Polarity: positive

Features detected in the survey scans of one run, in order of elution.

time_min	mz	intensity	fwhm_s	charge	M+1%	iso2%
15.78	522.502	2.6e1	7	-	-	-
15.78	616.586	2.4e1	10	1	54	-
15.78	607.588	1.8e1	6	-	-	-
15.78	605.572	1.4e1	4	-	-	-
15.78	136.030	1.3e1	3	-	-	-
15.79	608.620	3.1e1	7	-	-	-
15.79	110.521	1.7e1	14	-	-	-
15.79	498.138	1.2e1	5	-	-	-
15.80	145.957	3.4e1	4	-	-	-
15.80	593.584	1.8e1	7	-	-	-
15.80	590.576	3.5e1	3	-	-	-
15.80	927.236	2.2e1	8	-	-	-
15.80	182.196	2.1e1	4	-	-	-
15.80	163.994	2.0e1	13	-	-	-
15.80	639.151	8.7e0	4	-	-	-
15.81	393.231	4.0e1	6	-	-	-
15.81	604.582	3.4e1	6	-	-	-
15.81	624.639	1.7e1	3	-	-	-
15.81	500.534	1.4e1	6	-	-	-
15.82	524.414	7.1e0	5	-	-	-
15.83	534.500	2.2e1	6	-	-	-
15.83	638.655	1.8e1	6	-	-	-
15.83	185.993	1.1e1	5	-	-	-
15.83	282.918	1.0e1	4	-	-	-
15.83	556.576	9.1e0	4	-	-	-
15.83	122.965	7.1e0	4	-	-	-
15.84	554.560	4.2e1	4	-	-	-
15.85	538.528	3.7e1	7	-	-	-
15.85	339.351	2.3e1	7	-	-	-
15.85	498.497	1.6e1	3	-	-	-
15.86	580.589	4.2e1	12	-	-	-
15.86	406.333	3.7e1	8	-	-	-
15.86	715.200	2.6e1	6	-	-	-
15.86	103.962	2.0e1	4	-	-	-
15.86	595.620	1.7e1	4	-	-	-
15.86	494.817	1.6e1	6	-	-	-
15.86	663.670	1.3e1	6	-	-	-
15.86	649.653	1.2e1	7	-	-	-
15.86	707.483	1.0e1	5	-	-	-
15.86	637.653	1.0e1	4	-	-	-
15.86	284.915	2.4e1	5	-	-	-
15.86	159.972	1.0e1	6	-	-	-
15.87	142.992	2.3e1	6	-	-	-
15.87	632.621	2.2e1	3	-	-	-
15.87	596.614	2.0e1	3	-	-	-
15.87	181.987	1.2e1	4	-	-	-
15.87	523.513	1.2e1	5	-	-	-
15.88	608.608	3.6e1	3	-	-	-
15.88	565.558	2.1e1	8	-	-	-
15.88	217.106	1.1e1	5	-	-	-
15.88	109.022	1.1e1	4	-	-	-
15.88	707.483	1.0e1	5	-	-	-
15.89	594.599	3.5e1	5	-	-	-
15.89	103.958	2.8e1	16	-	-	-
15.89	548.516	2.4e1	4	-	-	-
15.89	607.596	1.6e1	4	-	-	-
15.89	286.912	1.4e1	12	-	-	-
15.89	651.673	1.1e1	5	-	-	-
15.89	511.506	1.0e1	4	-	-	-
15.90	650.650	2.4e1	5	-	-	-
15.90	610.634	2.1e1	5	-	-	-
15.90	165.993	1.9e1	3	-	-	-
15.90	170.987	1.1e1	6	-	-	-
15.91	576.559	3.7e1	7	-	-	-
15.91	158.967	2.2e1	3	-	-	-
15.91	591.571	1.8e1	12	-	-	-
15.91	647.625	1.3e1	4	-	-	-
15.91	113.518	1.1e1	5	-	-	-
15.91	576.549	3.0e1	6	-	-	-
15.91	553.542	1.8e1	5	-	-	-
15.91	183.967	1.5e1	6	-	-	-
15.91	282.910	1.2e1	4	-	-	-
15.91	137.968	1.1e1	10	-	-	-
15.92	578.573	4.6e1	9	-	-	-
15.92	590.577	3.1e1	3	-	-	-
15.92	535.500	1.5e1	4	-	-	-
15.92	182.191	1.5e1	3	-	-	-
15.92	569.600	1.4e1	6	-	-	-
15.92	508.498	1.3e1	3	-	-	-
15.92	109.523	1.0e1	4	-	-	-
15.92	532.508	9.1e0	5	-	-	-
15.93	618.598	2.5e1	4	-	-	-
15.93	167.991	9.1e0	5	-	-	-
15.94	634.636	3.1e1	5	-	-	-
15.94	605.600	2.4e1	4	-	-	-
15.94	577.576	1.9e1	5	-	-	-
15.94	170.098	1.7e1	3	-	-	-
15.95	564.548	3.6e1	7	-	-	-
15.95	638.668	2.3e1	4	-	-	-
15.96	112.087	1.3e1	3	-	-	-
15.97	140.962	2.6e1	7	-	-	-
15.97	142.991	2.3e1	4	-	-	-
15.97	716.187	1.3e1	5	-	-	-
15.97	506.462	1.0e1	8	-	-	-
15.97	564.557	4.5e1	20	-	-	-
15.97	552.555	4.2e1	18	-	-	-
15.97	536.518	3.6e1	5	-	-	-
15.97	636.647	2.6e1	7	-	-	-
15.97	664.678	1.9e1	5	-	-	-
15.97	658.633	1.9e1	5	-	-	-
15.97	674.660	1.6e1	3	-	-	-
15.97	617.608	1.3e1	4	-	-	-
15.97	667.678	9.1e0	5	-	-	-
15.98	241.887	4.5e1	23	-	-	-
15.98	604.591	3.4e1	9	-	-	-
15.98	616.582	2.3e1	7	-	-	-
15.98	136.025	1.5e1	10	-	-	-
15.99	606.597	3.3e1	6	-	-	-
15.99	602.584	2.8e1	6	-	-	-
15.99	574.534	2.5e1	5	-	-	-
15.99	339.345	1.8e1	3	-	-	-
15.99	443.337	1.4e1	4	-	-	-
16.00	186.981	3.9e1	7	-	-	-
16.00	508.491	1.7e1	3	-	-	-
16.00	217.113	1.6e1	2	-	-	-
16.00	183.962	1.4e1	5	-	-	-
16.01	524.514	3.1e1	8	-	-	-
16.01	498.510	1.8e1	6	-	-	-
16.01	570.474	1.6e1	11	-	-	-
16.01	553.553	1.6e1	4	-	-	-
16.01	555.571	1.5e1	4	-	-	-
16.01	518.482	1.3e1	4	-	-	-
16.02	548.519	2.6e1	7	-	-	-
16.02	534.504	2.3e1	6	-	-	-
16.02	662.670	2.0e1	4	-	-	-
16.02	110.520	1.8e1	7	-	-	-
16.02	572.520	1.2e1	3	-	-	-
16.02	676.690	1.1e1	3	-	-	-
16.02	526.546	2.2e1	8	-	-	-
16.03	621.624	1.9e1	9	-	-	-
16.03	684.634	1.2e1	4	-	-	-
16.03	668.667	9.1e0	3	-	-	-
16.03	637.314	6.1e0	3	-	-	-
16.04	578.567	4.5e1	13	-	-	-
16.04	146.982	3.8e1	9	-	-	-
16.05	580.584	4.3e1	4	-	-	-
16.05	550.530	3.3e1	6	-	-	-
16.05	642.604	1.5e1	6	-	-	-
16.06	634.638	2.8e1	5	-	-	-
16.06	624.644	2.0e1	4	-	-	-
16.06	145.960	1.9e1	5	-	-	-
16.06	678.697	1.8e1	3	-	-	-
16.06	109.520	9.1e0	5	-	-	-
16.06	100.088	8.3e0	4	-	-	-
16.07	576.551	3.3e1	3	-	-	-
16.07	524.524	3.0e1	17	-	-	-
16.07	608.609	2.8e1	5	-	-	-
16.07	273.166	2.3e1	6	-	-	-
16.07	603.567	1.6e1	4	-	-	-
16.07	497.486	1.3e1	3	-	-	-
16.07	149.028	1.2e1	5	-	-	-
16.07	682.634	1.0e1	7	-	-	-
16.08	113.968	4.2e1	22	-	-	-
16.08	582.602	3.1e1	5	-	-	-
16.08	604.580	3.1e1	11	-	-	-
16.08	610.641	2.1e1	7	-	-	-
16.08	100.012	2.0e1	15	-	-	-
16.08	698.666	1.6e1	4	-	-	-
16.08	102.096	1.0e1	4	-	-	-
16.08	102.127	2.5e1	5	-	-	-
16.08	542.565	2.3e1	4	-	-	-
16.08	563.545	1.7e1	4	-	-	-
16.08	600.560	1.6e1	4	-	-	-
16.08	690.677	1.5e1	5	-	-	-
16.09	592.574	3.3e1	3	-	-	-
16.09	568.584	3.3e1	14	-	-	-
16.09	562.534	2.8e1	7	-	-	-
16.09	165.993	1.2e1	6	-	-	-
16.10	186.977	3.1e1	4	-	-	-
16.10	522.497	2.3e1	8	-	-	-
16.10	660.647	2.0e1	7	-	-	-
16.10	593.586	1.8e1	8	-	-	-
16.10	443.337	1.3e1	4	-	-	-
16.11	618.604	3.2e1	11	-	-	-
16.11	566.562	3.1e1	5	-	-	-
16.11	526.526	2.6e1	9	-	-	-
16.11	715.194	2.3e1	4	-	-	-
16.11	646.633	2.0e1	6	-	-	-
16.11	525.517	1.7e1	7	-	-	-
16.12	163.996	1.9e1	5	-	-	-
16.12	551.552	1.6e1	6	-	-	-
16.12	301.156	1.2e1	5	-	-	-
16.12	242.887	1.0e1	3	-	-	-
16.13	592.590	3.7e1	4	-	-	-
16.13	630.599	2.6e1	23	-	-	-
16.13	103.959	2.5e1	7	-	-	-
16.13	662.666	1.5e1	5	-	-	-
16.13	391.298	1.2e1	5	-	-	-
16.13	355.290	1.1e1	6	-	-	-
16.13	530.470	6.1e0	2	-	-	-
16.13	602.568	2.5e1	5	-	-	-
16.13	508.500	1.8e1	12	-	-	-
16.13	170.987	1.3e1	4	-	-	-
16.13	331.201	8.3e0	4	-	-	-
16.13	657.618	7.1e0	4	-	-	-
16.14	594.599	3.5e1	5	-	-	-
16.14	576.556	3.1e1	10	-	-	-
16.14	112.519	2.9e1	11	-	-	-
16.14	245.881	1.9e1	3	-	-	-
16.15	580.583	3.9e1	7	-	-	-
16.15	496.485	2.5e1	5	-	-	-
16.15	163.992	1.9e1	5	-	-	-
16.16	606.605	3.6e1	20	-	-	-
16.16	562.541	3.3e1	6	-	-	-
16.16	554.563	3.1e1	5	-	-	-
16.16	644.614	2.2e1	3	-	-	-
16.16	512.526	1.8e1	9	-	-	-
16.16	102.094	1.1e1	8	-	-	-
16.17	111.521	4.4e1	15	-	-	-
16.17	140.999	3.2e1	5	-	-	-
16.17	608.626	3.0e1	3	-	-	-
16.17	101.012	1.4e1	4	-	-	-
16.18	310.311	3.7e1	4	-	-	-
16.18	594.608	3.6e1	8	-	-	-
16.18	620.621	3.0e1	5	-	-	-
16.18	648.651	2.3e1	5	-	-	-
16.18	149.030	1.4e1	5	-	-	-
16.18	678.685	1.4e1	5	-	-	-
16.18	319.300	4.1e1	6	-	-	-
16.18	658.659	1.4e1	5	-	-	-
16.18	619.603	1.2e1	5	-	-	-
16.19	582.598	3.0e1	4	1	40	-
16.19	622.620	3.0e1	6	-	-	-
16.19	548.528	2.7e1	12	-	-	-
16.19	634.626	2.4e1	4	-	-	-
16.19	250.178	1.5e1	7	-	-	-
16.19	692.697	1.2e1	3	-	-	-
16.20	537.527	1.8e1	8	-	-	-
16.20	391.283	1.4e1	5	-	-	-
16.20	539.530	1.2e1	6	-	-	-
16.20	687.684	8.1e0	4	-	-	-
16.20	147.930	8.0e0	4	-	-	-
16.21	186.982	3.1e1	7	-	-	-
16.21	540.564	2.4e1	8	-	-	-
16.21	577.549	1.8e1	6	-	-	-
16.21	700.697	5.2e0	4	-	-	-
16.22	595.609	1.9e1	10	-	-	-
16.22	170.100	1.3e1	10	-	-	-
16.22	115.969	1.1e1	9	-	-	-
16.22	149.940	1.0e1	5	-	-	-
16.23	618.611	2.8e1	5	-	-	-
16.23	284.913	2.1e1	5	-	-	-
16.23	521.495	1.0e1	3	-	-	-
16.24	578.570	3.3e1	6	-	-	-
16.24	494.808	2.8e1	7	-	-	-
16.24	182.195	2.1e1	5	-	-	-
16.24	163.995	1.2e1	4	-	-	-
16.24	630.610	2.3e1	9	-	-	-
16.24	672.638	1.8e1	8	-	-	-
16.24	520.503	1.5e1	8	-	-	-
16.24	598.545	1.3e1	4	-	-	-
16.25	680.703	1.4e1	2	-	-	-
16.25	494.472	1.1e1	3	-	-	-
16.25	557.581	7.1e0	6	-	-	-
16.26	568.575	3.2e1	4	-	-	-
16.26	310.313	1.9e1	3	-	-	-
16.26	443.345	1.9e1	10	-	-	-
16.26	532.484	1.1e1	4	-	-	-
16.26	229.144	8.4e0	4	-	-	-
16.26	102.072	6.1e0	4	-	-	-
16.27	566.564	3.9e1	9	-	-	-
16.27	553.546	1.9e1	5	-	-	-
16.27	149.935	1.4e1	5	-	-	-
16.27	617.573	9.1e0	4	-	-	-
16.27	633.607	9.1e0	3	-	-	-
16.28	102.131	3.4e1	25	-	-	-
16.28	287.894	1.3e1	3	-	-	-
16.28	631.590	1.1e1	5	-	-	-
16.28	584.616	8.3e0	3	-	-	-
16.29	604.592	3.3e1	8	-	-	-
16.29	273.172	2.6e1	13	-	-	-
16.29	551.545	1.5e1	6	-	-	-
16.29	171.153	1.4e1	7	-	-	-
16.29	158.969	1.2e1	8	-	-	-
16.29	690.694	1.1e1	4	-	-	-
16.30	536.525	3.0e1	5	-	-	-
16.30	554.559	2.3e1	4	-	-	-
16.31	480.453	9.1e0	6	-	-	-
16.31	500.508	7.1e0	5	-	-	-
16.32	608.619	2.6e1	4	-	-	-
16.32	498.503	1.9e1	7	-	-	-
16.32	217.106	1.8e1	6	-	-	-
16.32	105.956	1.8e1	6	-	-	-
16.32	572.527	1.5e1	7	-	-	-
16.32	574.548	1.4e1	4	-	-	-
16.32	591.566	1.2e1	5	-	-	-
16.33	592.585	4.5e1	11	-	-	-
16.33	552.554	3.0e1	4	-	-	-
16.33	610.639	1.7e1	4	-	-	-
16.34	182.192	2.7e1	6	-	-	-
16.34	634.640	2.0e1	3	-	-	-
16.34	531.378	1.0e1	3	-	-	-
16.35	359.238	1.7e1	4	-	-	-
16.35	534.497	1.5e1	7	-	-	-
16.35	624.648	1.3e1	4	-	-	-
16.35	100.076	7.1e0	6	-	-	-
16.36	564.558	3.0e1	15	-	-	-
16.36	453.790	2.8e1	4	-	-	-
16.36	646.632	2.7e1	3	-	-	-
16.36	596.626	2.1e1	5	-	-	-
16.36	600.543	1.2e1	6	-	-	-
16.36	663.650	1.1e1	5	-	-	-
16.37	223.996	3.1e1	3	-	-	-
16.37	140.999	2.8e1	4	-	-	-
16.37	638.639	2.7e1	5	-	-	-
16.37	609.628	1.7e1	7	-	-	-
16.37	124.091	1.1e1	5	-	-	-
16.38	339.345	2.1e1	6	-	-	-
16.38	930.241	1.7e1	4	-	-	-
16.38	142.095	1.0e1	4	-	-	-
16.38	452.404	9.1e0	6	-	-	-
16.39	580.581	3.7e1	9	1	49	-
16.40	522.503	2.1e1	11	-	-	-
16.40	185.115	8.1e0	6	-	-	-
16.40	541.556	7.1e0	3	-	-	-
16.40	608.616	2.2e1	5	-	-	-
16.40	574.535	1.9e1	7	-	-	-
16.40	142.991	1.7e1	12	-	-	-
16.40	650.650	1.6e1	5	-	-	-
16.40	715.211	1.6e1	4	-	-	-
16.40	660.672	1.3e1	5	-	-	-
16.40	925.285	1.2e1	3	-	-	-
16.40	149.025	1.0e1	5	-	-	-
16.40	675.643	9.1e0	8	-	-	-
16.41	578.570	2.7e1	6	-	-	-
16.41	538.539	2.3e1	4	-	-	-
16.41	494.824	2.3e1	7	-	-	-
16.41	287.896	9.1e0	7	-	-	-
16.41	621.412	7.1e0	5	-	-	-
16.42	579.555	1.3e1	4	-	-	-
16.42	438.379	9.3e0	3	-	-	-
16.43	146.982	4.5e1	17	-	-	-
16.43	241.892	2.4e1	5	-	-	-
16.43	157.088	1.2e1	4	-	-	-
16.43	112.119	5.1e0	5	-	-	-
16.44	136.024	1.7e1	8	-	-	-
16.44	931.254	1.4e1	5	-	-	-
16.44	928.258	1.1e1	5	-	-	-
16.45	678.707	1.1e1	4	-	-	-
16.46	184.993	4.5e1	3	-	-	-
16.46	593.154	2.1e1	6	-	-	-
16.46	137.966	6.1e0	5	-	-	-
16.46	141.001	3.1e1	7	-	-	-
16.46	566.569	2.7e1	3	-	-	-
16.46	593.591	1.5e1	6	-	-	-
16.46	250.180	1.3e1	3	-	-	-
16.47	641.217	4.4e1	5	-	-	-
16.47	186.985	2.4e1	5	-	-	-
16.47	616.579	2.3e1	5	-	-	-
16.47	618.605	2.3e1	9	-	-	-
16.47	100.016	1.1e1	6	-	-	-
16.47	470.460	7.1e0	5	-	-	-
16.47	449.385	5.1e0	4	-	-	-
16.48	548.520	1.7e1	5	-	-	-
16.48	520.495	1.2e1	4	-	-	-
16.48	124.091	1.0e1	5	-	-	-
16.48	628.878	1.0e1	4	-	-	-
16.48	500.509	5.1e0	4	-	-	-
16.49	655.215	3.7e1	9	-	-	-
16.49	339.350	1.8e1	4	-	-	-
16.49	625.649	1.7e1	5	-	-	-
16.49	102.089	1.2e1	3	-	-	-
16.49	407.328	1.0e1	5	-	-	-
16.49	453.423	6.1e0	5	-	-	-
16.50	139.987	3.2e1	12	-	-	-
16.50	399.319	1.5e1	5	-	-	-
16.51	618.134	2.9e1	4	-	-	-
16.51	612.763	1.3e1	5	-	-	-
16.52	146.981	3.8e1	8	-	-	-
16.52	608.622	2.9e1	4	-	-	-
16.52	273.175	2.8e1	7	-	-	-
16.52	566.562	2.5e1	4	-	-	-
16.52	595.162	1.9e1	4	-	-	-
16.52	480.453	1.1e1	7	-	-	-
16.52	124.087	1.1e1	4	-	-	-
16.52	508.479	9.1e0	6	-	-	-
16.52	686.670	8.1e0	7	-	-	-
16.52	356.078	6.1e0	5	-	-	-
16.53	592.581	3.0e1	12	-	-	-
16.53	524.529	2.0e1	5	-	-	-
16.53	494.817	1.3e1	5	-	-	-
16.53	229.139	1.3e1	7	-	-	-
16.54	580.582	3.6e1	5	-	-	-
16.54	552.554	3.0e1	5	-	-	-
16.54	606.599	2.7e1	4	-	-	-
16.54	243.887	2.0e1	4	-	-	-
16.55	184.990	4.0e1	4	-	-	-
16.55	564.561	2.2e1	4	-	-	-
16.55	355.078	1.3e1	3	-	-	-
16.55	158.967	1.1e1	5	-	-	-
16.55	614.815	7.4e0	2	-	-	-
16.56	100.509	1.9e1	9	-	-	-
16.56	621.595	1.6e1	5	-	-	-
16.57	622.636	2.2e1	5	-	-	-
16.57	600.565	1.3e1	4	-	-	-
16.57	527.553	7.1e0	5	-	-	-
16.57	554.570	1.9e1	7	-	-	-
16.57	575.415	1.6e1	6	-	-	-
16.57	663.641	1.0e1	4	-	-	-
16.58	539.542	1.6e1	3	-	-	-
